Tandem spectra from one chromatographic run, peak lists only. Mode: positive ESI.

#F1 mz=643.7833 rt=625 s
621.418 : 87
563.379 : 75
505.334 : 78
447.294 : 91
433.278 : 55
431.281 : 57
402.261 : 60
389.254 : 90
233.178 : 58
175.136 : 92
157.126 : 68
117.096 : 100
108.091 : 62
87.049 : 59

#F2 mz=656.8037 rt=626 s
653.776 : 82
653.689 : 51
653.438 : 100
651.432 : 52
621.417 : 72
563.379 : 80
505.336 : 79
482.316 : 49
453.296 : 65
447.292 : 96
419.264 : 61
409.268 : 51
389.255 : 78
117.095 : 67

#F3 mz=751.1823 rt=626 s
751.173 : 100
736.840 : 2
736.504 : 2
736.164 : 3
722.158 : 3
721.821 : 3
721.482 : 3
692.804 : 2
692.472 : 3
692.138 : 2
679.460 : 2
621.416 : 2
505.330 : 2
447.277 : 2

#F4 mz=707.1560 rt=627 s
707.147 : 100
621.417 : 1
563.376 : 1
505.333 : 1
468.306 : 1
447.294 : 1
439.281 : 1
389.253 : 1
380.247 : 1
233.179 : 1
175.137 : 1
117.095 : 1
115.080 : 1
99.085 : 1

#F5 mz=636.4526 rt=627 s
489.323 : 62
467.311 : 69
460.302 : 85
447.295 : 99
438.290 : 88
433.279 : 69
431.281 : 100
409.269 : 91
402.262 : 90
389.253 : 77
380.250 : 60
375.237 : 58
373.242 : 56
117.095 : 63

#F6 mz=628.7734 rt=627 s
621.417 : 82
563.379 : 90
505.335 : 75
447.296 : 100
429.284 : 46
389.253 : 74
233.177 : 87
175.137 : 96
157.127 : 57
137.112 : 71
117.095 : 96
108.090 : 100
99.085 : 46
87.049 : 48

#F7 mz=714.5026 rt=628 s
692.805 : 73
692.470 : 100
692.136 : 93
658.786 : 61
658.448 : 78
658.115 : 65
490.315 : 74
461.296 : 75
447.296 : 64
432.274 : 75
403.250 : 66
389.255 : 56
380.249 : 68
117.095 : 58

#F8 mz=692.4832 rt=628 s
673.124 : 47
621.421 : 51
563.376 : 44
505.338 : 45
447.295 : 55
438.286 : 43
389.253 : 57
233.178 : 54
175.136 : 69
157.127 : 44
117.095 : 100
115.080 : 63
108.090 : 46
99.084 : 60

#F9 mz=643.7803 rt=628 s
643.773 : 100
642.175 : 1
641.926 : 1
621.419 : 1
563.377 : 1
505.336 : 1
491.321 : 1
460.305 : 1
447.294 : 1
433.280 : 1
431.282 : 1
409.270 : 1
375.238 : 1
117.096 : 1

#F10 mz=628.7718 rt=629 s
621.420 : 80
563.376 : 72
505.336 : 92
467.310 : 44
447.295 : 88
409.268 : 50
389.253 : 100
380.250 : 39
233.177 : 45
175.137 : 65
137.111 : 46
117.095 : 71
108.091 : 80
87.048 : 44

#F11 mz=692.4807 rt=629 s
692.471 : 100
679.462 : 1
621.415 : 1
563.373 : 1
505.335 : 1
475.305 : 1
447.294 : 1
389.252 : 1
175.136 : 1
157.126 : 1
117.095 : 1
115.080 : 1
108.091 : 1
87.049 : 1

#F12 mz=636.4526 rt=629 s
496.332 : 59
489.321 : 79
467.311 : 64
460.306 : 76
447.292 : 95
438.289 : 84
433.277 : 72
431.280 : 100
409.269 : 78
402.264 : 86
389.252 : 75
375.238 : 73
373.242 : 64
117.096 : 63

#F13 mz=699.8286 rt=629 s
697.464 : 61
643.774 : 83
643.437 : 76
526.343 : 70
497.323 : 63
468.303 : 81
447.292 : 70
439.279 : 100
438.288 : 60
410.259 : 73
409.269 : 75
389.255 : 50
381.239 : 55
117.095 : 80

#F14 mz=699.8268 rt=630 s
643.772 : 90
643.440 : 79
526.342 : 68
505.334 : 65
497.324 : 94
468.301 : 100
467.310 : 64
447.296 : 73
439.283 : 99
438.290 : 74
410.261 : 81
409.269 : 71
389.252 : 83
117.095 : 74

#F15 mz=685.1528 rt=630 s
505.336 : 65
504.330 : 80
475.308 : 74
467.312 : 58
453.297 : 61
447.296 : 83
446.290 : 71
438.290 : 56
417.267 : 100
409.271 : 63
405.247 : 61
389.253 : 68
175.136 : 57
117.095 : 72

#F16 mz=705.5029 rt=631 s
702.806 : 37
702.473 : 91
702.139 : 100
701.802 : 48
679.464 : 26
621.420 : 26
563.376 : 24
505.336 : 23
468.304 : 28
447.296 : 31
439.280 : 23
389.253 : 29
175.137 : 22
117.095 : 24

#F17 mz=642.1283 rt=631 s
639.101 : 68
638.669 : 57
621.424 : 79
607.401 : 62
563.375 : 95
505.335 : 94
447.296 : 86
438.290 : 59
433.277 : 70
431.282 : 76
409.270 : 58
389.253 : 100
375.237 : 59
117.095 : 86

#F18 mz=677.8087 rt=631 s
675.697 : 41
675.446 : 96
675.196 : 100
674.945 : 83
563.378 : 30
505.336 : 24
447.292 : 30
233.177 : 31
175.136 : 43
157.125 : 33
137.112 : 26
117.095 : 64
115.080 : 31
108.090 : 38

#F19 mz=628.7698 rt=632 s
628.764 : 100
621.421 : 1
563.378 : 1
505.337 : 1
467.314 : 1
447.296 : 1
438.290 : 1
409.270 : 1
389.254 : 1
380.247 : 1
175.138 : 1
117.096 : 1

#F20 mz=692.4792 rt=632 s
692.472 : 100
679.464 : 1
621.420 : 1
563.379 : 1
505.335 : 1
504.327 : 1
475.310 : 1
447.296 : 1
446.289 : 1
417.269 : 1
409.268 : 1
389.254 : 1
175.137 : 1
117.096 : 1

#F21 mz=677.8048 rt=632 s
677.797 : 100
675.695 : 1
675.448 : 2
675.193 : 3
674.945 : 2
621.420 : 1
505.339 : 1
447.296 : 2
389.252 : 1
380.249 : 1
175.136 : 1
157.126 : 1
117.095 : 2
108.091 : 1

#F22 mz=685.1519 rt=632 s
505.335 : 72
504.333 : 79
475.310 : 100
467.311 : 74
447.293 : 96
446.289 : 85
438.290 : 71
417.269 : 96
409.270 : 83
389.253 : 63
388.247 : 78
380.249 : 65
175.137 : 69
117.095 : 81

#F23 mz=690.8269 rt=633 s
688.134 : 45
687.797 : 74
687.462 : 100
687.128 : 45
679.461 : 56
621.422 : 52
563.379 : 60
505.338 : 50
504.329 : 46
475.308 : 47
447.294 : 64
446.289 : 48
389.251 : 48
117.095 : 62

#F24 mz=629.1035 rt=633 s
629.097 : 100
621.419 : 1
563.376 : 1
505.337 : 1
467.313 : 1
447.296 : 1
438.288 : 1
409.271 : 1
389.255 : 1
380.250 : 1
175.136 : 1

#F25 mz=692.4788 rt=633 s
692.472 : 100
679.462 : 1
677.463 : 1
563.376 : 1
505.333 : 1
475.309 : 1
447.295 : 1
446.289 : 1
417.268 : 1
409.269 : 1
405.248 : 1
389.253 : 1
388.248 : 1
175.137 : 1

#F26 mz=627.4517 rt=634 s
622.425 : 33
621.418 : 81
563.380 : 79
505.338 : 83
496.332 : 39
467.312 : 46
447.297 : 98
438.792 : 38
438.291 : 56
409.271 : 59
389.252 : 100
380.249 : 45
331.211 : 33
117.095 : 40

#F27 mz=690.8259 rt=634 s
688.133 : 63
687.794 : 95
687.464 : 100
687.127 : 60
679.461 : 54
621.416 : 47
563.381 : 56
505.333 : 52
504.330 : 50
475.308 : 49
447.295 : 74
446.286 : 57
389.253 : 56
117.096 : 51

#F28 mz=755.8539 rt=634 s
755.846 : 100
741.170 : 1
707.152 : 1
692.468 : 1
679.463 : 1
678.137 : 1
677.802 : 1
677.464 : 1
505.339 : 1
432.274 : 1
175.138 : 1
117.095 : 1
115.080 : 1
99.085 : 1

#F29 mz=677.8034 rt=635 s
677.795 : 100
675.448 : 1
675.197 : 1
621.420 : 1
563.378 : 1
511.337 : 1
505.337 : 1
482.316 : 1
453.296 : 1
447.294 : 1
424.276 : 1
389.254 : 1
175.137 : 1
117.095 : 1

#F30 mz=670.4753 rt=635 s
511.339 : 58
482.316 : 80
477.303 : 50
467.310 : 51
453.294 : 100
447.294 : 71
438.290 : 74
424.277 : 86
419.265 : 67
409.270 : 73
395.254 : 61
389.253 : 61
380.249 : 53
117.095 : 57

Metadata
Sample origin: Mus musculus
Instrument: impact
Study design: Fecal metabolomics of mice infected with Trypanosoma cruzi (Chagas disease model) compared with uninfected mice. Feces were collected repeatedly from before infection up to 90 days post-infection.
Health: Chagas disease (infected)
Material: feces
Infection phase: post
Extract: 50% methanol
Latitude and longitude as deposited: 32.84 N, 117.26 W
Time: day 90 post-infection
Treatment: Trypanosoma cruzi infection (CL+Luc)
Method: LC-MS C18 positive ESI, maXis Impact
